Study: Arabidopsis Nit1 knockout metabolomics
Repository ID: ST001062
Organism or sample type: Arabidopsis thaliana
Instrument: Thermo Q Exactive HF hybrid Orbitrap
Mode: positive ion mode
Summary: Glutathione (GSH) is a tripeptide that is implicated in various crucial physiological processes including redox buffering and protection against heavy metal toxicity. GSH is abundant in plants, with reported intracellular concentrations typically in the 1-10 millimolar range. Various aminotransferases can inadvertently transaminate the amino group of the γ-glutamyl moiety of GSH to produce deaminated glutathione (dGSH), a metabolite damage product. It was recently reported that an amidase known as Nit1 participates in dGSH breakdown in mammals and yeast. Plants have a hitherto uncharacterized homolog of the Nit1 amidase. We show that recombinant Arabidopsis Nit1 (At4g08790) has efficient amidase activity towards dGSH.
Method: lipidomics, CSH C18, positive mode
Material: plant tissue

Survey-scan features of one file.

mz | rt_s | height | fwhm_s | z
146.0636 | 269 | 3.4e5 | 1 | -
601.4253 | 269 | 3.2e5 | 3 | -
786.5052 | 270 | 2.0e6 | 5 | 1
726.5070 | 270 | 1.1e6 | 5 | 1
1048.7221 | 270 | 3.9e5 | 2 | -
359.3163 | 270 | 3.6e5 | 8 | -
788.5470 | 270 | 1.2e6 | 3 | 1
599.5044 | 270 | 1.1e6 | 3 | 1
834.6236 | 270 | 1.0e6 | 3 | 1
791.5551 | 270 | 9.8e5 | 3 | -
903.4906 | 270 | 8.6e5 | 3 | 1
906.6166 | 270 | 6.3e5 | 2 | 1
186.8762 | 270 | 4.6e5 | 3 | -
186.8813 | 270 | 3.3e5 | 3 | -
191.1325 | 270 | 1.9e6 | 3 | -
143.8732 | 270 | 1.5e6 | 3 | -
970.6478 | 270 | 1.5e6 | 3 | 1
191.1381 | 270 | 1.2e6 | 3 | -
424.7940 | 270 | 1.1e6 | 4 | 2
143.8769 | 270 | 1.0e6 | 3 | -
191.3834 | 270 | 7.5e5 | 3 | -
144.1241 | 270 | 6.5e5 | 3 | -
191.3889 | 270 | 5.4e5 | 3 | -
417.2406 | 270 | 5.0e5 | 3 | -
144.1276 | 270 | 3.9e5 | 3 | -
397.3470 | 271 | 3.6e6 | 3 | 1
812.5808 | 271 | 5.1e5 | 3 | 1
785.4708 | 271 | 5.0e5 | 4 | -
585.4519 | 271 | 4.1e5 | 3 | -
491.2775 | 271 | 3.8e5 | 3 | -
467.2777 | 271 | 3.6e5 | 3 | -
713.4964 | 271 | 3.4e5 | 4 | -
160.0230 | 271 | 5.3e5 | 4 | -
784.5562 | 272 | 2.3e6 | 3 | 1
861.5504 | 272 | 1.3e6 | 3 | 1
806.5782 | 272 | 1.1e6 | 2 | 1
476.4106 | 272 | 9.0e5 | 3 | 1
909.5011 | 272 | 8.2e5 | 2 | 1
281.1654 | 272 | 5.9e5 | 10 | -
780.5178 | 272 | 3.5e5 | 3 | -
601.5194 | 272 | 3.5e6 | 3 | 1
878.5773 | 272 | 2.7e6 | 3 | 1
774.5644 | 272 | 1.2e6 | 2 | -
429.3733 | 272 | 6.0e5 | 3 | -
247.1669 | 272 | 5.7e5 | 12 | -
445.3682 | 272 | 4.9e5 | 2 | -
688.4916 | 273 | 3.4e6 | 3 | 1
712.4935 | 273 | 7.0e5 | 5 | -
350.2547 | 273 | 6.6e5 | 12 | -
337.2740 | 273 | 2.1e6 | 3 | 1
309.2426 | 273 | 1.4e6 | 3 | -
563.4677 | 273 | 1.1e6 | 3 | 1
751.5347 | 273 | 5.8e5 | 2 | -
192.3882 | 273 | 5.1e5 | 3 | -
403.7706 | 273 | 4.6e5 | 3 | -
571.4722 | 273 | 2.1e6 | 3 | 1
385.3466 | 273 | 1.9e6 | 3 | -
192.1372 | 273 | 1.1e6 | 4 | -
192.1424 | 273 | 6.5e5 | 4 | -
184.0735 | 275 | 3.9e6 | 4 | -
189.6365 | 275 | 2.6e6 | 3 | -
756.1770 | 275 | 2.2e6 | 3 | 2
189.6419 | 275 | 1.7e6 | 3 | -
311.2586 | 275 | 1.4e6 | 3 | -
124.9999 | 275 | 1.2e6 | 2 | -
304.2102 | 275 | 2.8e6 | 2 | -
233.4110 | 275 | 8.2e5 | 3 | -
573.4875 | 276 | 3.8e6 | 3 | 1
233.1535 | 276 | 2.5e6 | 3 | -
233.1607 | 276 | 1.6e6 | 3 | -
233.4048 | 276 | 1.2e6 | 3 | -
215.0876 | 276 | 6.7e5 | 6 | -
196.1460 | 277 | 1.4e6 | 5 | -
786.5303 | 278 | 1.9e6 | 3 | -
770.9478 | 278 | 8.0e5 | 1 | -
892.5658 | 278 | 7.7e5 | 3 | -
937.5862 | 278 | 3.0e6 | 4 | 1
688.4914 | 278 | 1.4e6 | 2 | -
570.5104 | 278 | 1.9e6 | 4 | 1
750.5643 | 278 | 1.2e6 | 2 | -
793.5648 | 278 | 8.2e5 | 3 | -
163.1330 | 279 | 2.3e6 | 22 | -
826.5967 | 279 | 1.3e6 | 2 | -
806.5299 | 279 | 1.3e6 | 2 | 1
413.8013 | 279 | 1.1e6 | 2 | -
414.3036 | 279 | 9.5e5 | 2 | -
339.2899 | 280 | 5.9e5 | 4 | -
198.6409 | 280 | 3.8e6 | 2 | -
597.4876 | 280 | 3.7e6 | 2 | 1
337.2740 | 280 | 3.7e6 | 3 | 1
198.6468 | 280 | 2.3e6 | 2 | -
963.6041 | 280 | 2.2e6 | 4 | 1
198.8917 | 280 | 1.8e6 | 2 | -
777.5546 | 280 | 1.8e6 | 2 | 1
821.5887 | 280 | 1.6e6 | 3 | -
198.8975 | 280 | 1.1e6 | 2 | -
827.6016 | 280 | 6.5e5 | 3 | -
864.6574 | 280 | 5.6e5 | 2 | -
137.3696 | 280 | 5.0e5 | 2 | -
199.1429 | 280 | 4.5e5 | 1 | -
153.8720 | 280 | 4.0e5 | 2 | -
912.5885 | 280 | 3.5e5 | 2 | 1
137.3724 | 280 | 3.2e5 | 2 | -
815.5065 | 280 | 7.2e5 | 2 | -
233.1123 | 281 | 6.3e5 | 6 | -
601.5197 | 281 | 1.3e6 | 3 | -
743.4849 | 281 | 1.0e6 | 3 | -
156.1133 | 281 | 6.4e5 | 4 | -
304.2113 | 281 | 4.9e5 | 2 | -
965.6090 | 281 | 4.5e5 | 3 | -
179.1388 | 281 | 4.4e5 | 2 | -
186.1355 | 281 | 3.4e5 | 2 | -
601.4258 | 281 | 3.1e5 | 3 | -
718.5387 | 282 | 2.1e6 | 2 | 1
790.5598 | 282 | 1.4e6 | 3 | 1
919.5590 | 282 | 9.6e5 | 4 | -
436.3426 | 282 | 4.1e5 | 3 | -
144.1748 | 282 | 3.7e5 | 3 | -
921.5655 | 282 | 3.7e5 | 1 | -
179.1432 | 282 | 3.6e5 | 3 | -
212.0742 | 282 | 3.4e5 | 2 | -
214.0993 | 282 | 9.8e5 | 3 | -
301.1412 | 282 | 4.9e5 | 2 | -
258.0979 | 282 | 4.0e5 | 5 | -
187.0576 | 282 | 4.0e5 | 3 | -
698.4997 | 283 | 3.1e6 | 3 | 1
743.5420 | 283 | 2.1e6 | 2 | -
736.4902 | 283 | 2.0e6 | 3 | 1
874.6406 | 283 | 1.1e6 | 2 | 1
920.5622 | 283 | 6.9e5 | 3 | -
202.3938 | 283 | 3.9e5 | 4 | -
573.4877 | 283 | 2.9e6 | 4 | 1
202.1428 | 283 | 7.3e5 | 4 | -
214.0730 | 283 | 5.1e5 | 2 | -
202.1486 | 283 | 4.7e5 | 3 | -
864.6201 | 283 | 4.6e5 | 2 | -
801.6120 | 283 | 3.4e5 | 3 | -
178.6286 | 284 | 2.7e6 | 4 | -
178.8743 | 284 | 1.7e6 | 4 | -
214.1018 | 284 | 1.2e6 | 7 | -
178.8793 | 284 | 1.1e6 | 4 | -
217.0889 | 284 | 9.6e5 | 19 | -
691.7384 | 284 | 5.1e5 | 2 | -
738.4254 | 284 | 4.9e5 | 2 | -
141.0005 | 284 | 3.9e6 | 14 | 1
304.2139 | 284 | 3.4e5 | 3 | -
643.5290 | 285 | 5.9e5 | 2 | -
765.7719 | 285 | 4.7e5 | 3 | -
754.5384 | 285 | 3.0e6 | 4 | 1
185.1328 | 285 | 2.7e6 | 3 | -
599.5030 | 285 | 2.1e6 | 3 | 1
185.3782 | 285 | 1.9e6 | 3 | -
185.3834 | 285 | 1.2e6 | 3 | -
706.5382 | 285 | 7.0e5 | 2 | 1
907.5603 | 285 | 5.6e5 | 2 | 1
886.6173 | 285 | 5.0e5 | 2 | -
854.5761 | 286 | 2.8e6 | 3 | 1
885.5519 | 286 | 7.6e5 | 6 | 1
989.6182 | 286 | 1.8e6 | 4 | 1
837.5494 | 286 | 1.5e6 | 4 | -
335.2587 | 286 | 3.2e5 | 3 | -
641.5148 | 287 | 2.6e6 | 3 | 1
704.5222 | 287 | 8.6e5 | 3 | 1
848.6252 | 287 | 6.2e5 | 3 | 1
967.5787 | 287 | 4.6e5 | 5 | -
847.6053 | 287 | 4.1e5 | 2 | -
129.1024 | 287 | 3.9e5 | 13 | -
579.5257 | 287 | 3.4e5 | 3 | -
838.5549 | 287 | 1.0e6 | 4 | 1
281.1653 | 287 | 5.7e5 | 13 | -
369.3520 | 287 | 5.4e5 | 3 | -
841.5237 | 287 | 4.8e5 | 2 | 1
589.5196 | 287 | 4.6e5 | 3 | -
590.5238 | 287 | 3.1e5 | 1 | -
903.5642 | 288 | 2.5e6 | 3 | 1
923.5159 | 288 | 1.6e6 | 3 | 1
366.2643 | 288 | 1.1e6 | 11 | 1
760.5946 | 288 | 1.1e6 | 3 | 1
799.5339 | 288 | 9.4e5 | 5 | 1
909.5395 | 288 | 9.2e5 | 2 | 1
937.5861 | 288 | 8.0e5 | 5 | 1
778.5614 | 288 | 5.8e5 | 2 | -
688.4921 | 288 | 4.5e5 | 5 | -
171.1493 | 288 | 4.4e5 | 17 | -
963.6107 | 288 | 3.8e5 | 3 | -
395.3677 | 288 | 7.4e5 | 3 | 1
350.2546 | 288 | 5.6e5 | 11 | -
156.1133 | 289 | 8.6e5 | 12 | -
258.0979 | 289 | 4.9e5 | 10 | -
187.0578 | 289 | 4.9e5 | 10 | -
787.5340 | 289 | 3.4e6 | 3 | 1
773.5186 | 289 | 1.2e6 | 3 | 1
769.4873 | 289 | 9.6e5 | 3 | 1
436.3426 | 289 | 8.9e5 | 10 | 1
797.5187 | 289 | 6.7e5 | 3 | 1
478.3898 | 289 | 6.3e5 | 7 | -
824.5799 | 289 | 5.2e5 | 4 | -
880.5920 | 289 | 5.0e5 | 3 | -
921.5709 | 289 | 4.5e5 | 6 | 1
413.2669 | 289 | 4.2e5 | 6 | -
567.4211 | 289 | 3.7e5 | 3 | -
494.5674 | 289 | 3.2e5 | 2 | -
324.2173 | 290 | 3.8e6 | 10 | 1
700.5736 | 290 | 3.0e6 | 3 | 1
722.5554 | 290 | 1.9e6 | 2 | 1
236.1679 | 290 | 1.7e6 | 12 | -
301.1411 | 290 | 1.7e6 | 7 | 1
214.0803 | 290 | 1.5e6 | 7 | -
927.4893 | 290 | 1.3e6 | 2 | 1
214.1018 | 290 | 1.2e6 | 8 | -
864.5881 | 290 | 1.2e6 | 3 | 1
300.1449 | 290 | 1.1e6 | 11 | -
748.5500 | 290 | 5.8e5 | 3 | 1
724.4899 | 290 | 5.4e5 | 3 | 1
228.1052 | 290 | 5.0e5 | 12 | -
160.0230 | 290 | 4.9e5 | 12 | -
214.1057 | 290 | 4.9e5 | 11 | -
338.3421 | 290 | 4.2e5 | 5 | -
259.1477 | 290 | 3.5e5 | 4 | -
214.1461 | 290 | 3.4e5 | 11 | -
368.3893 | 290 | 3.3e5 | 3 | -
247.1668 | 290 | 4.9e5 | 12 | -
411.3626 | 290 | 1.3e6 | 3 | 1
749.5182 | 290 | 8.0e5 | 4 | 1
209.0811 | 290 | 5.7e5 | 4 | -
883.5381 | 291 | 2.3e6 | 3 | 1
744.5621 | 291 | 1.3e6 | 3 | 1
767.4832 | 291 | 5.7e5 | 4 | 1
405.7860 | 291 | 4.2e5 | 3 | -
761.4717 | 291 | 3.4e5 | 2 | -
308.2077 | 291 | 3.3e5 | 11 | -
792.5589 | 292 | 1.3e6 | 6 | -
913.5872 | 292 | 9.8e5 | 4 | 1
908.6317 | 292 | 9.1e5 | 4 | 1
192.6391 | 292 | 5.7e5 | 3 | -
159.0112 | 292 | 5.4e5 | 14 | -
188.0550 | 292 | 4.8e5 | 12 | -
944.6469 | 292 | 3.9e5 | 3 | 1
192.6446 | 292 | 3.6e5 | 3 | -
850.5968 | 292 | 3.3e6 | 4 | 1
613.2663 | 292 | 1.8e6 | 3 | 1
891.5642 | 292 | 1.8e6 | 5 | 1
818.5684 | 292 | 3.1e5 | 4 | -
425.8018 | 293 | 8.8e5 | 4 | 2
869.5435 | 293 | 8.3e5 | 3 | 1
219.0477 | 293 | 7.3e5 | 14 | -
416.3655 | 293 | 3.6e5 | 3 | 1
604.4947 | 293 | 2.2e6 | 3 | 1
576.4969 | 293 | 3.2e5 | 2 | -
863.5655 | 294 | 1.4e6 | 3 | 1
885.5495 | 294 | 8.0e5 | 3 | -
799.5953 | 294 | 5.2e5 | 4 | -
183.1353 | 294 | 5.1e5 | 6 | -
893.5705 | 294 | 3.7e5 | 5 | -
183.1405 | 294 | 3.5e5 | 6 | -
949.6559 | 294 | 3.5e5 | 3 | -
603.5353 | 294 | 3.6e6 | 3 | 1
880.5922 | 294 | 2.9e6 | 3 | 1
214.0777 | 294 | 1.4e6 | 19 | -
200.0740 | 294 | 6.6e5 | 13 | -
242.1209 | 294 | 6.0e5 | 11 | -
214.0318 | 294 | 3.4e5 | 11 | -
429.3733 | 294 | 3.4e5 | 9 | -
952.5899 | 295 | 1.5e6 | 2 | -
786.5731 | 295 | 1.0e6 | 3 | 1
901.5489 | 295 | 7.5e5 | 2 | 1
784.5481 | 295 | 4.2e5 | 2 | -
967.5781 | 295 | 3.8e5 | 3 | 1
765.6190 | 295 | 3.6e5 | 3 | -
816.6513 | 295 | 3.3e5 | 7 | -
903.5635 | 295 | 1.5e6 | 3 | 1
747.6084 | 295 | 1.3e6 | 7 | 1
808.5496 | 295 | 1.3e6 | 3 | 1
919.5591 | 295 | 1.2e6 | 12 | 1
728.5241 | 295 | 1.2e6 | 3 | 1
144.3771 | 295 | 1.1e6 | 3 | -
793.5694 | 295 | 9.3e5 | 3 | -
191.6364 | 295 | 9.0e5 | 3 | -
836.6365 | 295 | 7.6e5 | 2 | 1
629.5149 | 295 | 7.1e5 | 2 | -
550.4177 | 295 | 6.8e5 | 1 | -
144.3807 | 295 | 6.6e5 | 3 | -
972.6629 | 295 | 6.6e5 | 3 | 1
191.6419 | 295 | 6.3e5 | 3 | -
813.5500 | 295 | 5.3e5 | 2 | 1
601.4262 | 295 | 5.2e5 | 3 | -
870.6076 | 295 | 4.6e5 | 1 | -
886.5530 | 295 | 4.6e5 | 4 | 1
551.4231 | 295 | 4.5e5 | 2 | -
787.4882 | 295 | 4.5e5 | 2 | -
144.6280 | 295 | 4.4e5 | 2 | -
191.8873 | 295 | 3.5e5 | 3 | -
467.2774 | 295 | 3.2e5 | 2 | -
744.5637 | 296 | 1.9e6 | 3 | 1
404.7783 | 296 | 1.2e6 | 3 | 2
383.3309 | 296 | 7.3e5 | 1 | -
863.5124 | 296 | 6.7e5 | 2 | -
563.5036 | 296 | 4.9e5 | 2 | -
376.3428 | 296 | 4.0e5 | 2 | -
781.5559 | 297 | 3.5e6 | 6 | -
215.0880 | 297 | 7.3e5 | 5 | -
216.0951 | 297 | 1.2e6 | 20 | -
184.0735 | 298 | 4.0e6 | 4 | -
190.1404 | 298 | 2.7e6 | 4 | -
759.9592 | 298 | 9.3e5 | 3 | -
311.2585 | 299 | 2.0e6 | 4 | -
593.5143 | 300 | 2.0e6 | 4 | 1
124.9999 | 300 | 1.4e6 | 4 | -
770.0614 | 300 | 1.3e6 | 4 | -
233.6576 | 300 | 1.2e6 | 4 | -
233.9085 | 300 | 5.0e5 | 3 | -
263.2370 | 300 | 4.8e5 | 3 | -
888.4987 | 301 | 3.3e6 | 3 | 1
788.5449 | 301 | 2.4e6 | 4 | 1
309.2427 | 301 | 1.5e6 | 2 | -
887.4952 | 301 | 3.5e6 | 3 | -
339.2899 | 301 | 1.4e6 | 2 | -
233.1122 | 301 | 6.3e5 | 2 | -
160.0230 | 301 | 5.6e5 | 4 | -
573.4884 | 301 | 3.0e6 | 6 | 1
939.5139 | 301 | 2.9e6 | 2 | 1
900.6329 | 301 | 2.0e6 | 2 | 1
714.5069 | 301 | 5.7e5 | 2 | -
404.7785 | 301 | 5.1e5 | 2 | -
789.5987 | 301 | 5.1e5 | 2 | -
923.5179 | 302 | 2.8e6 | 3 | 1
232.1198 | 302 | 1.4e6 | 6 | -
537.1665 | 302 | 1.3e6 | 2 | -
753.5515 | 302 | 7.6e5 | 4 | -
192.8971 | 302 | 4.0e5 | 3 | -
536.1658 | 302 | 2.1e6 | 3 | -
538.1647 | 302 | 7.5e5 | 2 | -
784.9727 | 302 | 6.9e5 | 2 | -
690.5081 | 303 | 3.3e6 | 6 | 1
196.3994 | 303 | 3.1e6 | 4 | -
335.2583 | 303 | 2.9e6 | 4 | 1
808.5446 | 303 | 2.4e6 | 3 | 1
192.6412 | 303 | 1.3e6 | 4 | -
383.3677 | 303 | 8.6e5 | 4 | -
192.6465 | 303 | 8.4e5 | 4 | -
196.6500 | 303 | 6.8e5 | 3 | -
778.5398 | 303 | 6.0e5 | 4 | -
192.8923 | 303 | 5.8e5 | 3 | -
261.2217 | 303 | 5.6e5 | 2 | -
962.6693 | 303 | 1.0e6 | 3 | -
144.1749 | 303 | 6.7e5 | 4 | -
212.0743 | 303 | 4.3e5 | 6 | -
754.5381 | 304 | 1.5e6 | 4 | 1
795.5777 | 304 | 9.3e5 | 4 | -
791.5056 | 304 | 3.8e5 | 4 | -
825.7483 | 304 | 3.3e5 | 2 | -
792.5759 | 304 | 2.4e6 | 3 | 1
603.5350 | 304 | 2.2e6 | 3 | 1
925.5268 | 304 | 1.7e6 | 5 | 1
909.5391 | 304 | 1.5e6 | 3 | 1
599.5039 | 304 | 1.4e6 | 5 | -
619.5221 | 304 | 8.7e5 | 5 | -
903.5638 | 304 | 8.2e5 | 3 | -
808.5768 | 304 | 7.6e5 | 2 | -
905.5070 | 305 | 1.3e6 | 3 | 1
965.6186 | 305 | 1.2e6 | 3 | 1
615.2456 | 305 | 3.9e5 | 3 | -
301.1411 | 305 | 1.1e6 | 3 | -
187.0619 | 305 | 6.7e5 | 4 | -
194.1213 | 305 | 3.2e5 | 3 | -
324.2172 | 306 | 2.6e6 | 3 | 1
824.6260 | 306 | 2.4e6 | 3 | 1
366.2643 | 306 | 1.0e6 | 4 | 1
436.3427 | 306 | 6.8e5 | 3 | 1
940.6057 | 306 | 5.2e5 | 2 | -
188.0549 | 306 | 4.6e5 | 3 | -
187.0577 | 306 | 4.5e5 | 3 | -
132.1384 | 306 | 3.4e5 | 9 | -
817.5233 | 306 | 1.3e6 | 3 | 1
200.0740 | 306 | 6.5e5 | 3 | -
214.1056 | 306 | 5.3e5 | 3 | -
766.5358 | 306 | 4.1e5 | 2 | -
339.2899 | 306 | 1.3e6 | 3 | 1
509.5047 | 306 | 9.7e5 | 3 | 1
823.6050 | 306 | 7.5e5 | 2 | -
199.1449 | 306 | 6.8e5 | 4 | -
199.1506 | 306 | 4.4e5 | 5 | -
600.5075 | 306 | 4.2e5 | 4 | -
146.0635 | 306 | 3.9e5 | 3 | -
586.4388 | 307 | 1.3e6 | 2 | 1
202.6467 | 307 | 8.5e5 | 3 | -
209.0810 | 307 | 6.6e5 | 6 | -
925.2708 | 307 | 5.9e5 | 2 | 1
757.5587 | 307 | 5.7e5 | 3 | -
924.2700 | 307 | 5.0e5 | 2 | -
202.6525 | 307 | 4.4e5 | 3 | -
202.8978 | 307 | 4.0e5 | 3 | -
308.2077 | 307 | 3.8e5 | 4 | -
716.1877 | 308 | 4.1e5 | 3 | -
817.6425 | 308 | 3.5e5 | 3 | -
179.3782 | 308 | 2.9e6 | 4 | -
179.3832 | 308 | 2.0e6 | 4 | -
717.5859 | 308 | 1.9e6 | 3 | -
803.6286 | 308 | 7.7e5 | 4 | -
179.6338 | 308 | 4.5e5 | 3 | -
